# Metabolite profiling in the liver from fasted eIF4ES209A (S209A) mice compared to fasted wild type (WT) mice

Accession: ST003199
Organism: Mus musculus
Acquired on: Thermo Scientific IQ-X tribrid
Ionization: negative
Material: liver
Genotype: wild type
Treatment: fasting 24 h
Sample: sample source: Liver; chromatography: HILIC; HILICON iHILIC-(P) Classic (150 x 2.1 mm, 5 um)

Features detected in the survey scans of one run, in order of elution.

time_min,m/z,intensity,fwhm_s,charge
6.36,255.089,2.4e4,9,-
6.36,99.045,2.4e4,15,-
6.36,254.016,2.3e4,15,-
6.36,276.055,2.2e4,8,-
6.36,287.089,1.9e4,11,-
6.36,218.031,1.9e4,15,-
6.36,391.155,1.8e4,8,-
6.36,417.572,1.7e4,9,-
6.36,213.077,1.6e4,11,-
6.36,528.054,1.5e4,9,-
6.36,836.150,1.4e4,9,-
6.36,784.065,1.4e4,11,-
6.36,169.087,1.4e4,9,-
6.39,228.088,2.1e5,9,1
6.39,164.562,1.8e5,8,2
6.39,143.556,1.0e5,9,-
6.39,187.109,9.4e4,8,1
6.39,586.096,8.7e4,8,1
6.39,196.074,8.3e4,8,-
6.39,413.072,6.9e4,8,-
6.39,359.103,4.3e4,9,-
6.39,806.132,3.1e4,9,1
6.39,446.189,2.5e4,8,-
6.39,233.103,2.3e4,9,-
6.39,179.997,2.1e4,11,-
6.39,233.030,1.7e4,17,-
6.39,87.239,1.6e4,11,-
6.39,91.004,1.4e4,14,-
6.41,114.031,9.0e4,9,-
6.41,97.004,8.1e4,9,-
6.41,87.128,5.6e4,11,-
6.41,437.087,5.0e4,11,1
6.41,369.104,3.4e4,8,-
6.41,120.067,2.9e4,12,-
6.41,368.125,2.9e4,8,-
6.41,140.010,2.3e4,9,-
6.41,270.029,2.3e4,11,-
6.41,245.058,2.3e4,8,-
6.41,198.008,2.0e4,9,-
6.41,179.019,1.8e4,9,-
6.41,158.034,1.7e4,8,-
6.41,116.983,1.6e4,12,-
6.41,292.544,1.4e4,8,-
6.44,72.993,1.1e5,18,-
6.44,238.093,2.7e4,8,-
6.44,152.996,1.8e4,8,-
6.46,179.056,1.7e5,11,-
6.46,83.014,9.1e4,5,-
6.46,305.081,7.8e4,9,1
6.46,318.142,7.6e4,6,-
6.46,545.167,5.8e4,9,1
6.46,945.255,4.4e4,6,1
6.46,159.078,4.3e4,8,-
6.46,191.067,3.4e4,8,-
6.46,330.155,2.9e4,9,-
6.46,86.037,2.8e4,8,-
6.46,341.172,2.4e4,6,-
6.46,111.082,1.5e4,8,-
6.49,116.035,1.1e5,14,1
6.49,242.034,1.0e5,9,1
6.49,256.050,9.7e4,16,-
6.49,187.061,4.1e4,11,-
6.49,142.999,3.6e4,5,-
6.49,640.352,3.6e4,6,-
6.49,131.046,3.3e4,11,-
6.49,479.247,1.4e4,6,-
6.51,544.309,8.8e4,6,-
6.51,206.103,3.4e4,8,-
6.51,225.038,2.9e4,6,-
6.51,141.017,2.6e4,9,-
6.51,327.160,2.3e4,9,-
6.51,164.039,2.1e4,8,-
6.54,83.014,2.0e5,7,1
6.54,220.119,6.0e4,11,-
6.54,178.108,5.0e4,8,-
6.54,204.088,2.0e4,8,-
6.56,125.001,1.6e5,6,-
6.56,121.041,6.9e4,40,-
6.56,91.030,5.8e4,24,-
6.56,326.139,1.4e4,6,-
6.59,552.214,2.2e5,6,1
6.59,78.959,8.7e4,9,-
6.59,356.156,5.7e4,6,-
6.59,74.991,4.7e4,9,-
6.59,127.076,4.5e4,4,-
6.59,76.970,4.3e4,15,-
6.59,292.097,4.0e4,9,-
6.59,141.019,2.6e4,12,-
6.59,411.109,2.5e4,9,-
6.59,82.030,1.8e4,61,-
6.59,421.140,1.7e4,9,-
6.59,277.104,1.5e4,7,-
6.61,332.171,1.8e5,7,1
6.61,189.077,1.2e5,9,1
6.61,171.066,1.1e5,18,1
6.61,217.033,7.7e4,10,-
6.61,159.030,5.5e4,10,-
6.61,203.092,4.8e4,10,-
6.61,195.772,3.5e4,7,-
6.61,361.092,3.2e4,7,-
6.61,194.334,3.2e4,7,-
6.61,158.118,3.0e4,7,-
6.61,288.182,2.8e4,6,-
6.61,406.139,2.3e4,9,-
6.61,528.230,2.2e4,6,1
6.61,125.036,2.1e4,56,-
6.61,429.065,2.0e4,9,-
6.61,550.235,1.8e4,7,-
6.61,229.108,1.8e4,9,-
6.61,210.044,1.4e4,9,-
6.64,413.091,9.6e4,9,1
6.64,272.096,4.1e4,9,-
6.64,115.015,3.2e4,10,-
6.64,158.021,1.5e4,10,-
6.64,107.087,1.5e4,9,-
6.64,228.106,1.5e4,7,-
6.66,131.035,2.1e5,9,1
6.66,378.152,1.0e5,9,1
6.66,121.029,7.8e4,6,1
6.66,93.035,2.4e4,47,-
6.66,135.045,1.7e4,42,-
6.66,103.053,1.5e4,7,-
6.69,274.130,1.2e5,9,1
6.69,127.051,5.1e4,10,-
6.69,182.082,1.3e4,7,-
6.71,369.099,1.3e5,9,1
6.71,307.115,4.2e4,9,-
6.71,166.023,2.0e4,20,-
6.74,399.095,2.0e5,15,1
6.74,398.099,5.0e4,15,-
6.74,265.093,2.4e4,8,-
6.74,246.098,1.8e4,8,-
6.74,89.027,1.8e4,19,-
6.76,116.072,2.0e5,23,-
6.76,173.093,1.5e5,9,1
6.76,127.076,5.4e4,14,1
6.76,78.959,2.6e4,14,-
6.76,199.001,2.6e4,8,-
6.76,166.975,2.4e4,9,-
6.76,260.114,2.3e4,9,-
6.76,531.151,1.9e4,9,-
6.76,203.056,1.6e4,11,-
6.76,244.130,1.4e4,8,-
6.79,376.136,2.3e5,8,1
6.79,250.093,2.3e5,9,1
6.79,313.071,1.9e5,9,1
6.79,160.061,1.4e5,9,1
6.79,286.060,3.7e4,11,-
6.79,206.103,2.4e4,8,-
6.79,303.120,2.3e4,14,-
6.79,245.114,2.2e4,11,-
6.79,179.997,2.2e4,12,-
6.79,156.546,1.9e4,8,-
6.79,198.008,1.8e4,17,-
6.79,174.538,1.5e4,8,-
6.79,476.162,1.5e4,8,-
6.79,166.018,1.5e4,9,-
6.81,165.019,2.4e5,20,-
6.81,152.535,1.0e5,9,-
6.81,121.029,9.4e4,14,-
6.81,93.001,8.1e4,20,-
6.81,178.072,5.3e4,12,-
6.81,290.088,3.4e4,8,-
6.81,387.078,3.3e4,12,1
6.81,369.085,2.9e4,9,-
6.81,215.056,2.8e4,17,-
6.81,822.134,2.5e4,9,1
6.81,100.986,2.5e4,56,-
6.81,218.031,2.2e4,14,-
6.81,189.041,1.6e4,12,-
6.81,264.072,1.4e4,12,-
6.84,254.015,5.7e4,11,-
6.84,316.115,3.1e4,8,-
6.84,159.542,2.9e4,8,-
6.84,383.101,2.8e4,15,1
6.84,127.999,2.5e4,17,-
6.84,187.061,2.4e4,11,-
6.84,201.077,1.9e4,14,-
6.84,410.564,1.9e4,11,-
6.84,696.144,1.7e4,9,1
6.84,202.109,1.4e4,6,-
6.84,170.046,1.4e4,9,-
6.84,193.072,1.4e4,17,-
6.86,173.009,4.3e4,20,-
6.86,140.072,4.3e4,15,-
6.86,216.051,2.9e4,11,-
6.86,115.051,2.4e4,8,-
6.86,154.062,1.7e4,17,-
6.86,206.031,1.5e4,12,-
6.86,236.005,1.5e4,12,-
6.86,332.045,1.4e4,8,-
6.86,259.105,1.4e4,8,-
6.89,123.902,2.4e5,14,-
6.89,125.900,1.2e5,12,-
6.89,226.996,6.7e4,11,-
6.89,114.936,5.9e4,9,-
6.89,127.897,3.7e4,31,-
6.89,379.069,3.3e4,8,-
6.89,146.046,3.2e4,8,-
6.89,184.061,2.2e4,15,-
6.89,228.993,2.1e4,12,-
6.89,337.125,2.1e4,17,-
6.89,341.073,1.9e4,9,-
6.89,296.081,1.7e4,8,-
6.89,167.071,1.4e4,6,-
6.89,374.086,1.4e4,8,-
6.89,170.997,1.3e4,14,-
6.91,71.014,2.4e5,6,-
6.91,216.088,1.1e5,8,1
6.91,189.004,9.7e4,9,-
6.91,367.052,5.7e4,15,-
6.91,272.045,4.9e4,6,-
6.91,161.009,4.8e4,11,-
6.91,321.049,3.2e4,9,-
6.91,365.036,2.9e4,10,-
6.91,217.030,1.8e4,8,-
6.91,116.983,1.7e4,11,-
6.94,111.009,1.5e5,18,1
6.94,99.009,1.5e5,16,-
6.94,351.057,1.1e5,10,1
6.94,119.035,9.9e4,13,-
6.94,117.019,7.3e4,18,-
6.94,295.097,4.8e4,8,-
6.94,360.087,4.7e4,7,1
6.94,359.043,3.6e4,10,-
6.94,267.072,3.2e4,9,-
6.94,145.014,3.2e4,25,-
6.94,142.999,2.7e4,16,-
6.94,190.036,2.6e4,15,-
6.94,216.015,2.5e4,21,-
6.94,720.144,2.4e4,9,1
6.94,127.004,2.2e4,12,-
6.94,122.072,1.7e4,7,-
6.94,214.072,1.7e4,9,-
6.94,202.072,1.6e4,10,-
6.99,327.087,6.9e4,10,-
6.99,335.095,5.1e4,22,-
7.01,549.061,4.3e4,10,1
7.01,799.091,1.7e4,9,-
7.04,999.110,1.3e5,10,-
7.04,74.025,1.2e5,10,-
7.04,316.034,6.9e4,12,-
7.04,81.953,5.9e4,13,-
7.04,124.373,3.7e4,13,-
7.04,123.643,3.6e4,13,-
7.04,947.124,3.1e4,9,-
7.04,503.045,2.6e4,13,-
7.04,111.947,2.4e4,13,-
7.04,298.024,2.2e4,10,-
7.04,231.099,2.1e4,10,-
7.04,521.033,2.0e4,18,-
7.04,282.065,1.7e4,13,-
7.04,72.009,1.5e4,13,-
7.04,674.076,1.5e4,10,-
7.04,358.083,1.3e4,9,-
7.06,114.936,7.8e4,10,-
7.06,83.231,3.0e4,12,-
7.06,910.610,2.7e4,9,2
7.06,97.122,2.4e4,12,-
7.06,973.116,1.9e4,10,1
7.06,83.233,1.9e4,12,-
7.06,346.056,1.9e4,10,-
7.06,128.008,1.8e4,13,-
7.06,97.124,1.6e4,12,-
7.06,199.072,1.5e4,7,-
7.06,253.014,1.4e4,13,-
7.06,205.867,1.4e4,15,-
7.09,697.095,1.3e5,9,1
7.09,193.035,9.5e4,19,1
7.09,437.026,8.0e4,9,1
7.09,286.038,6.1e4,9,2
7.09,937.602,3.3e4,10,-
7.09,124.022,3.2e4,15,-
7.09,628.060,2.7e4,12,-
7.09,124.024,2.4e4,13,-
7.09,822.109,2.3e4,9,-
7.09,456.087,2.3e4,9,-
7.09,848.102,2.1e4,7,1
7.09,937.104,1.6e4,10,1
7.11,788.179,1.0e5,9,1
7.11,130.931,7.9e4,16,-
7.11,331.072,7.9e4,9,1
7.11,106.981,6.9e4,15,-
7.11,144.058,5.9e4,9,-
7.11,124.017,5.8e4,13,-
7.11,663.164,4.8e4,9,1
7.11,374.037,4.3e4,12,-
7.11,116.935,4.3e4,18,-
7.11,913.193,4.1e4,9,1
7.11,132.929,3.9e4,13,-
7.11,936.603,3.4e4,9,-
7.11,874.596,2.9e4,10,1
7.11,146.926,2.8e4,10,-
7.11,194.869,2.3e4,13,-
7.11,270.110,2.3e4,7,-
7.11,811.588,2.2e4,10,2
7.11,538.149,1.8e4,7,-
7.11,203.869,1.6e4,15,-
7.11,72.031,1.5e4,7,-
7.11,72.030,1.4e4,9,-
7.13,443.126,2.5e4,10,-
7.13,157.013,1.5e4,10,-
7.16,125.004,1.3e5,15,-
7.16,304.071,9.5e4,18,1
7.16,212.835,7.4e4,16,-
7.16,343.082,7.2e4,10,1
7.16,554.170,5.4e4,7,-
7.16,159.066,3.8e4,9,-
7.16,105.936,3.5e4,16,-
7.16,250.020,3.2e4,10,-
7.16,196.867,2.2e4,13,-
7.18,214.833,9.3e4,16,-
7.18,271.004,6.8e4,22,-
7.18,488.113,5.2e4,6,1
7.18,304.140,4.6e4,7,-
7.18,158.535,3.4e4,7,-
7.18,216.831,3.3e4,18,-
7.18,221.801,3.1e4,10,-
7.18,272.045,2.5e4,9,-
7.18,363.098,2.5e4,9,-
7.18,786.119,2.4e4,6,-
7.18,429.155,1.7e4,6,-
7.18,225.796,1.7e4,24,-
7.18,164.000,1.6e4,13,-
7.18,254.034,1.6e4,24,-
7.18,107.934,1.4e4,15,-
7.18,443.091,1.4e4,7,-
7.21,253.057,1.9e5,9,1
7.21,661.104,7.5e4,7,1
7.21,132.868,3.6e4,7,-
7.21,223.798,3.5e4,24,-
7.21,233.030,2.7e4,10,-
7.21,134.865,2.1e4,10,-
7.21,720.144,1.8e4,9,-
7.21,286.978,1.4e4,12,-
7.23,411.075,1.6e5,9,1
7.23,196.029,5.4e4,9,-
7.23,598.196,2.6e4,6,-
7.23,342.133,2.3e4,7,-
7.23,309.076,2.1e4,7,-
7.23,347.075,1.7e4,9,-
7.26,205.072,1.1e5,9,1
7.26,241.012,6.8e4,7,-
7.26,348.167,4.2e4,9,-
7.26,320.066,3.5e4,6,-
7.26,250.093,2.7e4,9,-
7.26,274.177,2.5e4,9,-
7.26,382.104,2.5e4,9,-
7.26,304.177,2.1e4,7,-
7.26,421.562,1.9e4,7,-
7.26,473.181,1.7e4,7,-
7.26,206.010,1.5e4,7,-
7.28,130.051,2.0e5,9,1
7.28,99.009,1.7e5,7,-
7.28,399.095,1.2e5,7,1
7.28,246.081,9.9e4,9,1
7.28,383.101,9.2e4,10,1
7.28,217.083,7.9e4,9,-
7.28,76.970,7.2e4,13,-
7.28,346.126,6.6e4,9,1
7.28,398.098,3.3e4,12,-
7.28,95.980,2.3e4,9,-
7.28,310.115,1.6e4,6,-
7.28,125.061,1.6e4,7,-
7.28,285.022,1.6e4,6,-
7.28,96.978,1.6e4,10,-
7.28,245.114,1.5e4,6,-
7.28,218.011,1.3e4,7,-
7.31,95.014,1.6e5,12,1
7.31,252.055,1.0e5,7,-
7.31,243.028,1.0e5,9,-
7.31,403.556,6.4e4,9,2
7.31,222.062,5.6e4,12,-
7.31,149.046,5.4e4,9,-
7.31,177.041,5.3e4,22,-
7.31,97.030,4.1e4,25,-
7.31,248.096,4.0e4,7,-
7.31,163.025,4.0e4,43,-
7.31,808.119,3.1e4,9,1
7.31,414.119,2.8e4,7,-
7.31,116.929,2.8e4,12,-
7.31,171.066,2.4e4,12,-
7.31,107.035,2.4e4,10,-
7.31,277.033,1.8e4,7,-
7.31,202.036,1.7e4,13,-
7.31,278.981,1.4e4,10,-
7.33,313.071,1.8e5,9,1
7.33,146.046,1.1e5,7,-
7.33,407.096,2.1e4,6,-
7.33,166.532,1.6e4,6,-
7.36,75.009,1.7e5,13,-
7.36,99.009,1.3e5,7,-
7.36,231.099,9.5e4,9,1
7.36,268.104,8.9e4,7,-
7.36,582.185,5.8e4,7,-
7.36,294.022,4.1e4,9,-
7.36,242.052,2.8e4,9,-
7.36,101.026,2.5e4,10,-
7.36,367.106,2.5e4,10,-
7.36,811.273,2.5e4,6,-
